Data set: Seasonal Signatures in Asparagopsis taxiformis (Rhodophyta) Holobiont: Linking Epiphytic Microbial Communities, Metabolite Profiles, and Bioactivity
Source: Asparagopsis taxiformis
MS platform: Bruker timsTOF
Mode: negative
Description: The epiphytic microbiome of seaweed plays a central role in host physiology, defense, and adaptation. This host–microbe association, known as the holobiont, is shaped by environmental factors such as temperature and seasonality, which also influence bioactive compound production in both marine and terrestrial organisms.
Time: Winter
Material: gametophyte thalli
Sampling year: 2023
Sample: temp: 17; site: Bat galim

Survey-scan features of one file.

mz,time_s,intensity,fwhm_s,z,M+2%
824.491,675,2.3e3,36,-,-
395.263,675,2.0e3,6,-,-
778.486,675,1.6e3,18,-,-
302.988,675,1.3e3,7,-,-
351.204,676,3.8e3,120,-,-
451.453,677,1.7e3,29,-,-
368.304,678,2.1e3,18,-,-
320.999,678,1.9e3,8,-,-
487.380,679,2.2e3,5,-,-
239.061,679,1.4e3,13,-,-
236.106,679,1.3e3,12,-,-
814.462,681,1.8e3,34,-,-
313.079,681,1.5e3,10,-,-
709.506,681,1.4e3,13,-,-
672.274,682,4.9e3,10,1,-
353.343,682,3.7e3,11,-,-
678.361,682,3.0e3,12,1,-
326.271,682,2.2e3,6,-,-
391.022,682,2.1e3,9,-,-
476.276,683,2.7e3,12,-,-
813.574,683,1.6e3,25,-,-
789.530,683,1.2e3,6,-,-
640.303,684,3.8e3,8,-,-
496.284,684,2.6e3,11,-,-
517.285,684,1.9e3,54,-,-
703.301,686,1.4e3,7,-,-
505.390,689,5.0e3,6,1,-
445.369,689,4.7e3,7,-,-
491.375,689,4.6e3,8,1,-
234.921,695,2.4e3,19,-,-
118.918,695,1.4e3,15,-,-
290.904,696,1.9e3,10,-,-
154.948,698,5.0e3,23,-,-
174.954,698,2.3e3,16,-,-
152.939,698,1.1e3,12,-,-
374.861,699,2.1e3,12,-,-
156.944,699,1.7e3,15,-,-
376.857,700,4.3e3,11,-,-
316.890,700,2.3e3,14,-,-
314.894,700,2.2e3,15,-,-
